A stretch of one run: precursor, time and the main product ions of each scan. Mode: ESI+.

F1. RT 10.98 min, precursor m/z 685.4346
33-100%	685.4352

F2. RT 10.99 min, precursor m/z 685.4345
33-100%	685.4348

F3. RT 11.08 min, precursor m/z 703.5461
33-100%	701.5305; 703.5460
8-33%	319.2241
0-8%	291.1936; 293.2063; 321.2375; 355.0721; 356.0694; 383.3194; 409.3365; 411.3464; 445.2949; 447.3098; 448.3097; 564.4633; 587.4689; 613.4785; 615.4867

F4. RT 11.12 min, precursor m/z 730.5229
33-100%	603.4208; 727.5487; 730.5228
8-33%	319.2230; 604.4250; 686.4388; 728.5530
0-8%	221.1143; 347.1847; 348.2156; 383.3149; 447.3093; 474.2803; 515.3672; 605.4275; 641.5076; 642.4631; 687.4379

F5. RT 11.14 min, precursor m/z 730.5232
33-100%	727.5477; 730.5234
8-33%	319.2263; 321.2396; 383.3153; 603.4217; 686.4369; 728.5521
0-8%	221.1166; 348.2150; 409.3300; 447.3120; 474.2804; 604.4313; 615.4946; 639.4941; 641.5088; 642.4703

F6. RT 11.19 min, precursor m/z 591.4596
33-100%	591.4585
8-33%	453.3901; 588.5469; 589.4266; 589.4768
0-8%	95.0850; 123.0433; 127.1110; 197.0799; 327.2450; 342.2699; 349.2344; 481.4261; 482.4312; 483.4233; 589.3219; 589.5306

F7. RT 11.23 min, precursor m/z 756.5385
33-100%	756.5374
8-33%	348.2150; 589.4784
0-8%	184.0721; 339.2825; 409.3289; 431.3107; 474.2855; 475.2898; 590.4779; 591.4587; 630.4500; 641.5102; 668.4877; 669.4877; 753.5659; 754.5775; 754.8123

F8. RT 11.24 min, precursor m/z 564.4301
33-100%	564.4255
8-33%	267.2657; 282.2792; 310.3100; 561.3963; 562.4216
0-8%	221.1153; 299.3047; 485.3477; 561.4597; 561.5226; 562.3319; 562.5197; 562.5622

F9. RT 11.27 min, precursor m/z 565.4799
33-100%	565.4781
0-8%	209.0810; 237.1091; 281.2943; 282.2785; 299.3088; 300.2861; 301.2913; 310.3113; 312.3258; 328.3177; 562.4208; 563.2578; 563.3943; 563.5391

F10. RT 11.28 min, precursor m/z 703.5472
33-100%	703.5464
8-33%	293.2068; 321.2420; 701.5315
0-8%	283.2614; 355.0646; 371.1014; 383.3181; 411.3477; 445.2925; 447.3062; 475.3369; 477.3532; 503.3750; 587.4671; 588.4637; 700.6160; 701.6187

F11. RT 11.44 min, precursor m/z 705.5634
33-100%	703.5480; 705.5616
8-33%	321.2408
0-8%	293.2097; 295.2191; 322.2458; 323.2546; 383.3166; 405.2984; 409.3249; 411.3442; 447.3064; 449.3192; 589.4785; 615.4943; 616.5045; 617.5125; 702.5408

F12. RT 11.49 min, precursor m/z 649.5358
33-100%	262.2526; 649.5380
8-33%	263.2565; 280.2608
0-8%	250.2529; 252.2690; 264.2673; 281.2683; 282.2783; 411.3427; 467.4079; 612.6026; 630.6210; 631.6144; 647.4674; 647.5342; 647.6212

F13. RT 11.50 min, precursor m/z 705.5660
33-100%	703.5463; 705.5627
8-33%	323.2570; 355.0661; 617.5104
0-8%	137.1337; 223.0623; 293.2112; 295.2294; 299.0601; 311.2554; 356.0703; 371.1006; 383.3120; 409.3144; 411.3419; 421.2929; 702.5954

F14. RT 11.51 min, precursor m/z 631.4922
33-100%	631.4896
8-33%	262.2541; 327.2565; 349.2346
0-8%	95.0859; 155.1460; 263.2584; 280.2655; 355.0681; 437.3615; 438.3652; 439.3758; 465.3887; 493.4237; 495.4215; 515.4022; 628.3711; 629.3893

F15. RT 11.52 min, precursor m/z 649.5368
33-100%	262.2523; 649.5375
8-33%	250.2538; 263.2577; 280.2590
0-8%	252.2643; 264.2704; 578.4734; 630.6189; 631.6185; 647.3170; 647.4583; 647.5201; 647.5469

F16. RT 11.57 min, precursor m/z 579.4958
33-100%	268.2994; 579.4951
8-33%	312.3254; 562.5910
0-8%	269.3033; 270.3029; 284.2969; 286.3103; 296.3313; 313.3295; 563.5931; 564.5972; 576.4260; 576.5403; 577.2983; 577.3828; 577.4363

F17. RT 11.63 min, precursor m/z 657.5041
33-100%	657.5057
8-33%	355.2877; 547.4767; 591.4969; 592.4987; 655.5982
0-8%	309.2764; 353.2683; 354.2777; 375.2561; 407.3183; 409.3317; 429.2973; 431.3181; 432.3146; 549.4822; 569.4559; 570.4630

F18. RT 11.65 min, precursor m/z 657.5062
33-100%	657.5049
8-33%	355.2838; 547.4726; 591.4962; 592.4995; 655.6005
0-8%	90.9761; 97.0992; 211.2049; 301.2130; 377.2652; 407.3077; 408.3297; 429.3034; 430.2990; 548.4846; 569.4589

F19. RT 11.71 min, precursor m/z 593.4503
33-100%	593.4480
8-33%	310.3117
0-8%	123.0389; 591.3249; 591.4157

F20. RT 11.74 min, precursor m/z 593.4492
33-100%	593.4484
8-33%	310.3136; 591.4163
0-8%	327.3348; 590.4385; 590.5560

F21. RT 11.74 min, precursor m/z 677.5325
33-100%	677.5352
8-33%	155.0679; 311.2539; 327.2502; 355.2883; 421.2943; 449.3336; 523.4749; 545.4511
0-8%	393.2574; 422.2923; 450.3183; 524.4789; 525.4736; 546.4553; 675.4659; 675.5065; 675.5493

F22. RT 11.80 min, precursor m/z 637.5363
33-100%	637.5364
8-33%	283.2633
0-8%	635.3021

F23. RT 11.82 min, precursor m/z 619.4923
33-100%	616.5826; 617.5129; 619.4888
8-33%	377.2627; 475.9928; 477.9839; 481.4323; 540.0067; 558.0157; 615.5883; 617.4389; 617.5855

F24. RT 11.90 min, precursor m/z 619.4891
33-100%	616.5814; 619.4915
8-33%	355.2827; 369.2988; 377.2648; 509.4534; 531.4316; 539.9995; 617.5048; 617.5852
0-8%	109.1034; 370.3044; 383.3192; 415.9625; 510.4586; 558.0079; 616.5051; 617.4500

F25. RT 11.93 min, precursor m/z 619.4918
33-100%	616.5820
8-33%	540.0005; 617.5865
0-8%	397.3247; 455.9924; 509.4524; 531.4355; 615.5756

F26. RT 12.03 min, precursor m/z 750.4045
33-100%	709.3795; 710.3819; 711.3791
8-33%	712.3799
0-8%	693.3505; 695.3455; 713.3820; 747.5718; 748.5832; 750.4098

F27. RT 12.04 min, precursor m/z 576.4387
33-100%	576.4371
8-33%	573.5320; 574.5369
0-8%	158.9615; 282.2792; 295.1559; 573.2637; 573.3169; 573.4112; 574.4088

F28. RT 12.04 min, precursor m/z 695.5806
33-100%	695.5771
8-33%	264.2672; 279.2700; 575.5078; 597.4862; 598.4885; 653.4474; 693.4536; 693.6017
0-8%	95.0853; 120.9653; 164.0095; 184.0742; 311.2903; 413.2050; 680.6447; 693.3703; 693.4146

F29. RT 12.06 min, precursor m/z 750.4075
33-100%	709.3800; 710.3837; 711.3799
8-33%	712.3832
0-8%	693.3449; 695.3494; 713.3824

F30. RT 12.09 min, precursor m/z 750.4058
33-100%	709.3801; 710.3831; 711.3793
8-33%	712.3826
0-8%	693.3474; 695.3516; 713.3857

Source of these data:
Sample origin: Homo sapiens
Mass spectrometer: maXis
Preparation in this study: Saliva extracted with standard methanol extraction; C18 reversed-phase UHPLC, Bruker maXis Impact, positive mode LC-MS/MS, 12 min gradient.
Study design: Saliva from ten healthy volunteers was collected at nine time points over a day, with some time points taken before and after tooth brushing. The study profiles saliva metabolite variation over time and with brushing.
Run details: extract: methanol; time: time point 3; material: saliva
Project: SEED - Saliva Metabolomics
Keywords: SEED, Saliva
